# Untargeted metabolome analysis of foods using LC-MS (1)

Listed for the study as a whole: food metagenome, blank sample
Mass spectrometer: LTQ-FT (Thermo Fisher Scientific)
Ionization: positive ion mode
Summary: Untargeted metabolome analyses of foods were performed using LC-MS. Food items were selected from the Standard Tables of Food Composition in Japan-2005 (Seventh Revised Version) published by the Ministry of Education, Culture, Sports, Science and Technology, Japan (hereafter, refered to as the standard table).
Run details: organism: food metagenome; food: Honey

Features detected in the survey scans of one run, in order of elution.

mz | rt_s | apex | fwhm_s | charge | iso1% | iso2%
290.195 | 3437 | 4.2e3 | 44 | - | - | -
644.297 | 3444 | 1.3e4 | 34 | - | - | -
343.265 | 3444 | 5.5e3 | 37 | - | - | -
287.055 | 3447 | 1.4e4 | 26 | - | - | -
267.158 | 3456 | 9.6e3 | 23 | - | - | -
329.232 | 3456 | 8.4e3 | 23 | - | - | -
410.238 | 3456 | 7.3e3 | 41 | - | - | -
303.049 | 3459 | 3.3e4 | 34 | 1 | 21 | -
606.257 | 3467 | 1.6e4 | 40 | 1 | 44 | -
460.377 | 3467 | 8.4e3 | 38 | - | - | -
371.220 | 3467 | 5.9e3 | 25 | - | - | -
967.417 | 3470 | 1.4e4 | 34 | - | - | -
1124.092 | 3470 | 8.6e3 | 21 | - | - | -
413.233 | 3470 | 5.5e3 | 55 | - | - | -
499.125 | 3473 | 2.8e4 | 21 | 1 | 20 | -
967.409 | 3473 | 1.0e4 | 51 | - | - | -
498.116 | 3473 | 8.8e3 | 27 | - | - | -
306.170 | 3477 | 3.0e4 | 27 | - | - | -
401.115 | 3477 | 1.0e4 | 14 | - | - | -
663.216 | 3477 | 9.5e3 | 17 | - | - | -
959.664 | 3477 | 9.0e3 | 31 | - | - | -
964.822 | 3481 | 1.5e4 | 130 | - | - | -
562.950 | 3481 | 1.4e4 | 157 | - | - | -
747.086 | 3481 | 1.0e4 | 35 | - | - | -
522.206 | 3484 | 6.9e3 | 117 | - | - | -
327.117 | 3484 | 5.8e3 | 21 | - | - | -
277.091 | 3484 | 5.4e3 | 110 | - | - | -
404.146 | 3487 | 2.0e4 | 21 | - | - | -
414.045 | 3490 | 7.0e4 | 14 | - | - | -
347.221 | 3490 | 1.0e4 | 14 | - | - | -
481.130 | 3490 | 8.5e3 | 29 | - | - | -
847.065 | 3490 | 8.4e3 | 51 | - | - | -
383.204 | 3490 | 5.8e3 | 50 | - | - | -
163.060 | 3490 | 5.4e3 | 24 | - | - | -
317.065 | 3494 | 3.2e4 | 22 | - | - | -
454.186 | 3498 | 9.0e3 | 38 | - | - | -
279.158 | 3498 | 4.3e3 | 37 | - | - | -
614.285 | 3502 | 2.7e4 | 29 | - | - | -
356.149 | 3502 | 1.3e4 | 25 | - | - | -
382.164 | 3502 | 1.2e4 | 36 | - | - | -
582.263 | 3502 | 1.1e4 | 69 | - | - | -
410.195 | 3502 | 1.0e4 | 23 | - | - | -
369.208 | 3502 | 5.2e3 | 15 | - | - | -
371.224 | 3502 | 4.9e3 | 42 | - | - | -
414.044 | 3506 | 5.9e4 | 15 | - | - | -
365.105 | 3506 | 6.5e3 | 202 | - | - | -
364.269 | 3506 | 5.1e3 | 71 | - | - | -
290.095 | 3513 | 6.2e3 | 86 | - | - | -
613.692 | 3519 | 5.6e3 | 33 | - | - | -
843.092 | 3522 | 1.3e4 | 15 | - | - | -
287.221 | 3522 | 6.7e3 | 88 | - | - | -
311.219 | 3525 | 5.7e3 | 19 | - | - | -
371.221 | 3525 | 4.9e3 | 21 | - | - | -
333.206 | 3527 | 4.5e3 | 28 | - | - | -
1120.606 | 3530 | 1.0e4 | 28 | - | - | -
205.090 | 3532 | 8.4e3 | 157 | - | - | -
337.117 | 3532 | 6.4e3 | 14 | - | - | -
644.296 | 3534 | 9.3e3 | 16 | - | - | -
1381.013 | 3534 | 6.9e3 | 28 | - | - | -
227.127 | 3534 | 4.7e3 | 21 | - | - | -
145.049 | 3534 | 4.3e3 | 30 | - | - | -
898.441 | 3536 | 1.0e4 | 14 | - | - | -
163.060 | 3541 | 7.0e3 | 26 | - | - | -
846.081 | 3541 | 6.3e3 | 23 | - | - | -
426.289 | 3541 | 4.6e3 | 18 | - | - | -
454.184 | 3544 | 1.1e4 | 20 | - | - | -
967.419 | 3544 | 1.0e4 | 49 | - | - | -
607.214 | 3545 | 1.8e4 | 20 | - | - | -
612.645 | 3545 | 1.2e4 | 68 | - | - | -
748.639 | 3545 | 9.9e3 | 96 | - | - | -
341.250 | 3545 | 5.5e3 | 49 | - | - | -
353.229 | 3545 | 5.4e3 | 12 | - | - | -
325.214 | 3545 | 4.2e3 | 102 | - | - | -
516.970 | 3548 | 8.7e3 | 97 | - | - | -
563.831 | 3548 | 7.4e3 | 62 | - | - | -
427.212 | 3548 | 5.8e3 | 102 | - | - | -
405.097 | 3548 | 5.1e3 | 66 | - | - | -
279.158 | 3548 | 4.8e3 | 21 | - | - | -
331.247 | 3551 | 1.1e4 | 15 | - | - | -
179.538 | 3556 | 7.3e3 | 31 | - | - | -
408.276 | 3556 | 6.2e3 | 129 | - | - | -
283.262 | 3556 | 4.3e3 | 49 | - | - | -
410.240 | 3558 | 5.9e3 | 27 | - | - | -
355.231 | 3558 | 5.3e3 | 17 | - | - | -
376.289 | 3558 | 4.2e3 | 19 | - | - | -
311.074 | 3558 | 3.9e3 | 27 | - | - | -
1124.098 | 3562 | 7.4e3 | 12 | - | - | -
341.138 | 3565 | 2.0e4 | 19 | - | - | -
359.148 | 3565 | 1.5e4 | 19 | - | - | -
396.258 | 3565 | 6.1e3 | 50 | - | - | -
411.198 | 3568 | 4.3e3 | 13 | - | - | -
209.153 | 3570 | 1.5e4 | 18 | - | - | -
290.075 | 3570 | 1.4e4 | 154 | - | - | -
360.149 | 3570 | 1.1e4 | 47 | - | - | -
342.139 | 3570 | 8.1e3 | 93 | - | - | -
371.226 | 3570 | 4.8e3 | 48 | - | - | -
309.086 | 3572 | 3.3e4 | 18 | - | - | -
613.814 | 3572 | 1.7e4 | 33 | - | - | -
843.093 | 3572 | 1.4e4 | 12 | - | - | -
674.308 | 3575 | 9.4e3 | 10 | - | - | -
1381.034 | 3575 | 7.8e3 | 13 | - | - | -
357.133 | 3577 | 1.0e4 | 31 | - | - | -
392.227 | 3577 | 6.9e3 | 329 | - | - | -
967.406 | 3580 | 9.3e3 | 12 | - | - | -
443.186 | 3580 | 5.6e3 | 16 | - | - | -
1127.646 | 3582 | 5.6e3 | 27 | - | - | -
518.459 | 3582 | 5.5e3 | 20 | - | - | -
959.675 | 3584 | 1.2e4 | 169 | - | - | -
357.245 | 3586 | 7.4e3 | 124 | - | - | -
362.253 | 3586 | 5.7e3 | 56 | - | - | -
277.091 | 3586 | 5.1e3 | 101 | - | - | -
347.242 | 3590 | 7.4e3 | 11 | - | - | -
847.060 | 3590 | 6.9e3 | 20 | - | - | -
186.076 | 3590 | 4.4e3 | 52 | - | - | -
427.212 | 3592 | 6.6e3 | 104 | - | - | -
195.087 | 3592 | 4.9e3 | 93 | - | - | -
327.117 | 3592 | 4.1e3 | 41 | - | - | -
399.181 | 3595 | 5.2e3 | 40 | - | - | -
404.244 | 3595 | 4.5e3 | 29 | - | - | -
163.060 | 3598 | 6.4e3 | 20 | - | - | -
253.093 | 3598 | 4.8e3 | 27 | - | - | -
287.221 | 3598 | 4.4e3 | 34 | - | - | -
615.789 | 3600 | 6.6e3 | 18 | - | - | -
355.231 | 3603 | 5.1e3 | 18 | - | - | -
614.738 | 3606 | 1.3e4 | 179 | - | - | -
1120.607 | 3606 | 1.1e4 | 10 | - | - | -
397.240 | 3606 | 5.5e3 | 20 | - | - | -
410.238 | 3606 | 5.3e3 | 29 | - | - | -
469.330 | 3608 | 5.9e4 | 20 | 1 | 33 | -
505.351 | 3608 | 5.1e4 | 18 | 1 | 32 | -
487.341 | 3608 | 3.2e4 | 20 | 1 | 31 | -
546.376 | 3608 | 1.4e4 | 20 | - | - | -
451.318 | 3608 | 1.2e4 | 18 | - | - | -
847.073 | 3613 | 9.1e3 | 27 | - | - | -
516.970 | 3613 | 7.8e3 | 14 | - | - | -
1122.355 | 3615 | 7.6e3 | 52 | - | - | -
562.950 | 3621 | 1.4e4 | 31 | - | - | -
279.159 | 3621 | 5.9e3 | 28 | - | - | -
485.328 | 3623 | 9.1e3 | 13 | - | - | -
560.321 | 3623 | 8.9e3 | 54 | - | - | -
306.135 | 3623 | 5.1e3 | 19 | - | - | -
343.122 | 3623 | 4.0e3 | 36 | - | - | -
306.169 | 3624 | 3.4e4 | 21 | - | - | -
612.644 | 3624 | 1.5e4 | 19 | - | - | -
750.201 | 3624 | 1.3e4 | 35 | - | - | -
747.087 | 3624 | 1.1e4 | 41 | - | - | -
563.831 | 3624 | 9.1e3 | 28 | - | - | -
247.132 | 3624 | 6.6e3 | 13 | - | - | -
265.143 | 3628 | 4.1e4 | 34 | 1 | 17 | -
726.379 | 3628 | 1.7e4 | 18 | - | - | -
519.210 | 3628 | 1.0e4 | 80 | - | - | -
172.169 | 3628 | 5.0e3 | 14 | - | - | -
704.395 | 3631 | 3.0e4 | 16 | 1 | 45 | -
185.117 | 3631 | 1.7e4 | 29 | - | - | -
562.070 | 3631 | 1.1e4 | 238 | - | - | -
677.017 | 3631 | 1.0e4 | 32 | - | - | -
847.062 | 3634 | 6.4e3 | 27 | - | - | -
355.231 | 3634 | 5.1e3 | 17 | - | - | -
962.237 | 3637 | 1.1e4 | 27 | - | - | -
451.291 | 3637 | 6.4e3 | 17 | - | - | -
306.191 | 3637 | 6.1e3 | 48 | - | - | -
408.181 | 3637 | 4.7e3 | 14 | - | - | -
320.206 | 3639 | 4.6e3 | 93 | - | - | -
365.192 | 3639 | 4.1e3 | 20 | - | - | -
410.197 | 3641 | 6.3e3 | 30 | - | - | -
283.263 | 3641 | 4.3e3 | 13 | - | - | -
422.256 | 3644 | 1.0e4 | 129 | - | - | -
967.418 | 3647 | 1.0e4 | 16 | - | - | -
610.564 | 3647 | 9.0e3 | 111 | - | - | -
163.060 | 3647 | 7.4e3 | 81 | - | - | -
399.178 | 3647 | 6.8e3 | 19 | - | - | -
318.227 | 3647 | 4.0e3 | 26 | - | - | -
333.263 | 3649 | 1.2e4 | 25 | - | - | -
561.193 | 3651 | 1.1e4 | 90 | - | - | -
613.817 | 3654 | 1.6e4 | 20 | - | - | -
748.638 | 3654 | 9.9e3 | 66 | - | - | -
387.218 | 3654 | 5.4e3 | 53 | - | - | -
195.087 | 3654 | 4.8e3 | 86 | - | - | -
325.213 | 3654 | 4.7e3 | 60 | - | - | -
304.211 | 3654 | 4.6e3 | 52 | - | - | -
560.320 | 3657 | 9.8e3 | 18 | - | - | -
331.247 | 3659 | 4.0e4 | 17 | 1 | 17 | -
353.228 | 3659 | 1.7e4 | 18 | - | - | -
964.822 | 3659 | 1.3e4 | 111 | - | - | -
1127.641 | 3659 | 9.2e3 | 22 | - | - | -
397.244 | 3659 | 5.1e3 | 23 | - | - | -
209.153 | 3661 | 8.7e3 | 17 | - | - | -
228.159 | 3661 | 6.9e3 | 12 | - | - | -
351.214 | 3661 | 4.4e3 | 43 | - | - | -
187.133 | 3664 | 1.2e4 | 18 | - | - | -
458.278 | 3664 | 6.4e3 | 91 | - | - | -
371.223 | 3664 | 6.1e3 | 92 | - | - | -
408.177 | 3664 | 4.2e3 | 10 | - | - | -
516.969 | 3666 | 9.2e3 | 74 | - | - | -
249.148 | 3669 | 3.3e4 | 20 | - | - | -
517.714 | 3669 | 1.1e4 | 53 | - | - | -
562.951 | 3669 | 1.1e4 | 24 | - | - | -
290.175 | 3671 | 1.4e4 | 20 | - | - | -
1122.363 | 3671 | 7.7e3 | 17 | - | - | -
483.720 | 3671 | 5.9e3 | 21 | - | - | -
308.184 | 3671 | 5.8e3 | 20 | - | - | -
241.069 | 3671 | 4.4e3 | 30 | - | - | -
343.122 | 3671 | 4.3e3 | 41 | - | - | -
283.262 | 3671 | 4.1e3 | 31 | - | - | -
355.230 | 3674 | 6.2e3 | 18 | - | - | -
522.202 | 3676 | 7.4e3 | 68 | - | - | -
613.688 | 3678 | 5.7e3 | 53 | - | - | -
519.210 | 3681 | 1.1e4 | 103 | - | - | -
311.073 | 3681 | 4.0e3 | 28 | - | - | -
967.418 | 3684 | 1.1e4 | 26 | - | - | -
1122.344 | 3684 | 1.0e4 | 23 | - | - | -
279.158 | 3687 | 1.3e4 | 39 | - | - | -
410.195 | 3687 | 5.8e3 | 34 | - | - | -
297.242 | 3687 | 5.8e3 | 167 | - | - | -
333.263 | 3690 | 3.9e4 | 20 | 1 | 20 | -
747.085 | 3690 | 9.3e3 | 72 | - | - | -
313.237 | 3690 | 7.6e3 | 20 | - | - | -
355.244 | 3690 | 6.8e3 | 10 | - | - | -
179.538 | 3690 | 6.1e3 | 30 | - | - | -
630.372 | 3692 | 9.2e3 | 10 | - | - | -
613.348 | 3692 | 5.9e3 | 17 | - | - | -
376.232 | 3692 | 5.7e3 | 89 | - | - | -
320.207 | 3692 | 4.8e3 | 87 | - | - | -
962.240 | 3694 | 1.0e4 | 31 | - | - | -
960.948 | 3694 | 5.0e3 | 23 | - | - | -
403.233 | 3699 | 8.0e3 | 11 | - | - | -
405.098 | 3699 | 4.2e3 | 16 | - | - | -
351.212 | 3699 | 3.9e3 | 23 | - | - | -
365.105 | 3702 | 6.2e3 | 11 | - | - | -
373.239 | 3704 | 6.0e3 | 63 | - | - | -
613.816 | 3706 | 1.5e4 | 16 | - | - | -
561.194 | 3706 | 9.2e3 | 42 | - | - | -
427.211 | 3706 | 8.2e3 | 219 | - | - | -
290.095 | 3706 | 4.5e3 | 21 | - | - | -
1124.098 | 3708 | 8.8e3 | 31 | - | - | -
959.664 | 3711 | 9.0e3 | 16 | - | - | -
560.318 | 3711 | 8.3e3 | 188 | - | - | -
1120.607 | 3713 | 9.0e3 | 16 | - | - | -
613.689 | 3715 | 6.1e3 | 12 | - | - | -
283.262 | 3715 | 4.9e3 | 28 | - | - | -
1125.860 | 3718 | 7.0e3 | 26 | - | - | -
390.266 | 3720 | 6.2e3 | 69 | - | - | -
179.538 | 3720 | 5.3e3 | 17 | - | - | -
843.095 | 3723 | 1.4e4 | 34 | - | - | -
517.715 | 3723 | 1.0e4 | 20 | - | - | -
355.231 | 3723 | 6.2e3 | 61 | - | - | -
273.076 | 3726 | 2.1e4 | 20 | - | - | -
327.270 | 3726 | 5.1e3 | 43 | - | - | -
277.091 | 3726 | 4.8e3 | 39 | - | - | -
847.082 | 3728 | 5.6e3 | 17 | - | - | -
376.287 | 3728 | 5.3e3 | 27 | - | - | -
311.073 | 3730 | 4.3e3 | 12 | - | - | -
440.267 | 3735 | 1.4e4 | 523 | - | - | -
478.337 | 3735 | 1.2e4 | 29 | - | - | -
327.118 | 3735 | 6.4e3 | 68 | - | - | -
343.124 | 3735 | 4.1e3 | 39 | - | - | -
241.071 | 3738 | 4.9e3 | 46 | - | - | -
325.214 | 3742 | 4.7e3 | 48 | - | - | -
371.219 | 3744 | 4.2e3 | 19 | - | - | -
383.259 | 3744 | 3.9e3 | 18 | - | - | -
369.221 | 3751 | 5.0e3 | 17 | - | - | -
397.182 | 3751 | 4.4e3 | 31 | - | - | -
429.209 | 3751 | 4.3e3 | 21 | - | - | -
748.644 | 3756 | 8.3e3 | 36 | - | - | -
610.563 | 3757 | 9.1e3 | 98 | - | - | -
351.214 | 3757 | 5.1e3 | 54 | - | - | -
244.190 | 3759 | 3.0e4 | 25 | - | - | -
517.715 | 3759 | 1.1e4 | 91 | - | - | -
562.071 | 3759 | 1.0e4 | 16 | - | - | -
163.060 | 3759 | 6.3e3 | 41 | - | - | -
516.968 | 3762 | 8.5e3 | 33 | - | - | -
179.538 | 3762 | 5.9e3 | 52 | - | - | -
503.334 | 3762 | 5.1e3 | 15 | - | - | -
304.117 | 3765 | 1.0e4 | 24 | - | - | -
266.172 | 3765 | 7.4e3 | 24 | - | - | -
381.243 | 3765 | 5.1e3 | 55 | - | - | -
371.207 | 3768 | 1.4e4 | 20 | - | - | -
967.415 | 3768 | 1.2e4 | 34 | - | - | -
458.278 | 3768 | 4.9e3 | 39 | - | - | -
750.202 | 3771 | 1.3e4 | 53 | - | - | -
576.097 | 3774 | 4.6e4 | 11 | - | - | -
535.836 | 3774 | 3.0e4 | 11 | - | - | -
321.013 | 3774 | 1.9e4 | 17 | - | - | -
316.035 | 3774 | 1.6e4 | 20 | - | - | -
843.091 | 3774 | 1.6e4 | 20 | - | - | -
962.240 | 3774 | 1.5e4 | 99 | - | - | -
562.950 | 3774 | 1.4e4 | 201 | - | - | -
747.083 | 3774 | 9.9e3 | 73 | - | - | -
365.107 | 3774 | 9.8e3 | 15 | - | - | -
199.988 | 3774 | 8.9e3 | 23 | - | - | -
1125.869 | 3774 | 7.8e3 | 33 | - | - | -
271.060 | 3776 | 3.2e4 | 22 | - | - | -
303.216 | 3776 | 1.8e4 | 23 | - | - | -
365.193 | 3776 | 5.5e3 | 40 | - | - | -
336.238 | 3776 | 5.3e3 | 14 | - | - | -
364.192 | 3776 | 4.6e3 | 26 | - | - | -
394.295 | 3776 | 4.2e3 | 20 | - | - | -
522.203 | 3779 | 6.9e3 | 47 | - | - | -
478.336 | 3781 | 2.9e4 | 31 | 1 | 35 | -
376.233 | 3781 | 5.5e3 | 63 | - | - | -
408.223 | 3781 | 4.7e3 | 22 | - | - | -
396.258 | 3783 | 8.7e3 | 149 | - | - | -
383.267 | 3783 | 4.1e3 | 23 | - | - | -
272.063 | 3785 | 6.0e3 | 9 | - | - | -
461.197 | 3785 | 5.9e3 | 32 | - | - | -
454.248 | 3785 | 5.4e3 | 22 | - | - | -
529.280 | 3788 | 7.5e3 | 14 | - | - | -
241.070 | 3788 | 5.0e3 | 26 | - | - | -
327.119 | 3790 | 4.1e3 | 28 | - | - | -
959.679 | 3796 | 9.4e3 | 19 | - | - | -
265.143 | 3796 | 5.5e3 | 13 | - | - | -
392.229 | 3796 | 5.0e3 | 38 | - | - | -
1120.589 | 3798 | 9.1e3 | 22 | - | - | -
387.220 | 3798 | 7.2e3 | 70 | - | - | -
491.226 | 3801 | 1.2e4 | 14 | - | - | -
675.746 | 3801 | 6.6e3 | 33 | - | - | -
436.176 | 3801 | 6.1e3 | 29 | - | - | -
399.255 | 3801 | 4.9e3 | 73 | - | - | -
317.065 | 3806 | 2.3e4 | 35 | - | - | -
277.092 | 3807 | 5.5e3 | 55 | - | - | -
613.800 | 3809 | 1.5e4 | 17 | - | - | -
519.210 | 3811 | 1.0e4 | 177 | - | - | -
487.340 | 3811 | 9.9e3 | 13 | - | - | -
325.195 | 3811 | 5.2e3 | 123 | - | - | -
843.093 | 3814 | 1.5e4 | 58 | - | - | -
469.330 | 3814 | 1.1e4 | 19 | - | - | -
229.143 | 3814 | 7.4e3 | 24 | - | - | -
333.205 | 3814 | 7.3e3 | 22 | - | - | -
966.119 | 3814 | 6.7e3 | 40 | - | - | -
272.222 | 3816 | 3.1e4 | 45 | 1 | 21 | -
505.352 | 3816 | 2.4e4 | 20 | 1 | 36 | -
287.055 | 3820 | 6.3e4 | 31 | 1 | 17 | -
414.044 | 3820 | 5.0e4 | 11 | - | - | -
626.013 | 3820 | 1.3e4 | 30 | - | - | -
614.738 | 3820 | 1.3e4 | 75 | - | - | -
516.970 | 3820 | 9.8e3 | 43 | - | - | -
237.184 | 3820 | 8.2e3 | 27 | - | - | -
343.211 | 3820 | 4.3e3 | 69 | - | - | -
303.086 | 3822 | 2.5e4 | 24 | - | - | -
284.128 | 3822 | 8.3e3 | 15 | - | - | -
355.228 | 3822 | 6.5e3 | 35 | - | - | -
179.538 | 3822 | 4.7e3 | 109 | - | - | -
519.332 | 3825 | 1.1e4 | 13 | - | - | -
399.180 | 3825 | 7.4e3 | 82 | - | - | -
1122.351 | 3825 | 6.4e3 | 46 | - | - | -
379.251 | 3825 | 4.8e3 | 46 | - | - | -
325.214 | 3825 | 4.3e3 | 46 | - | - | -
362.252 | 3828 | 5.4e3 | 16 | - | - | -
341.195 | 3828 | 4.2e3 | 18 | - | - | -
271.096 | 3830 | 8.7e3 | 19 | - | - | -
287.222 | 3833 | 5.3e3 | 143 | - | - | -
612.643 | 3835 | 1.2e4 | 27 | - | - | -
1124.108 | 3835 | 9.0e3 | 21 | - | - | -
163.060 | 3835 | 6.4e3 | 40 | - | - | -
334.184 | 3835 | 6.4e3 | 18 | - | - | -
369.220 | 3835 | 5.6e3 | 35 | - | - | -
431.241 | 3835 | 4.0e3 | 27 | - | - | -
336.237 | 3836 | 5.4e3 | 86 | - | - | -
613.816 | 3839 | 1.5e4 | 24 | - | - | -
375.254 | 3839 | 4.5e3 | 19 | - | - | -
516.971 | 3841 | 7.7e3 | 35 | - | - | -
153.127 | 3844 | 1.1e4 | 27 | - | - | -
472.262 | 3844 | 4.1e3 | 19 | - | - | -
333.263 | 3847 | 1.2e4 | 18 | - | - | -
1125.866 | 3847 | 6.4e3 | 18 | - | - | -
341.191 | 3847 | 4.3e3 | 31 | - | - | -
213.148 | 3849 | 4.0e3 | 35 | - | - | -
373.239 | 3851 | 8.2e3 | 96 | - | - | -
677.017 | 3854 | 8.4e3 | 46 | - | - | -
392.227 | 3857 | 4.5e3 | 32 | - | - | -
200.237 | 3860 | 1.3e4 | 20 | - | - | -
610.562 | 3860 | 7.8e3 | 38 | - | - | -
846.079 | 3860 | 6.1e3 | 23 | - | - | -
371.222 | 3860 | 4.6e3 | 54 | - | - | -
145.049 | 3860 | 4.4e3 | 59 | - | - | -
654.043 | 3862 | 1.5e4 | 12 | - | - | -
436.176 | 3862 | 8.7e3 | 35 | - | - | -
1127.628 | 3862 | 6.6e3 | 31 | - | - | -
411.220 | 3862 | 4.3e3 | 24 | - | - | -
301.070 | 3865 | 7.1e4 | 25 | 1 | 17 | -
283.263 | 3865 | 4.4e3 | 41 | - | - | -
563.833 | 3869 | 7.6e3 | 121 | - | - | -
376.228 | 3872 | 4.0e3 | 43 | - | - | -
964.819 | 3874 | 1.7e4 | 111 | - | - | -
614.739 | 3874 | 1.6e4 | 93 | - | - | -
750.202 | 3874 | 1.4e4 | 73 | - | - | -
562.070 | 3874 | 1.4e4 | 61 | - | - | -
612.642 | 3874 | 1.4e4 | 37 | - | - | -
962.242 | 3874 | 1.3e4 | 58 | - | - | -
522.203 | 3874 | 1.2e4 | 49 | - | - | -
1120.600 | 3874 | 1.2e4 | 35 | - | - | -
967.411 | 3874 | 1.1e4 | 104 | - | - | -
365.105 | 3874 | 1.1e4 | 13 | - | - | -
560.319 | 3874 | 1.0e4 | 53 | - | - | -
297.185 | 3874 | 6.1e3 | 18 | - | - | -
675.752 | 3876 | 7.7e3 | 69 | - | - | -
232.191 | 3876 | 4.7e3 | 15 | - | - | -
317.065 | 3878 | 1.8e4 | 42 | - | - | -
325.196 | 3878 | 5.4e3 | 39 | - | - | -
316.284 | 3881 | 6.9e3 | 13 | - | - | -
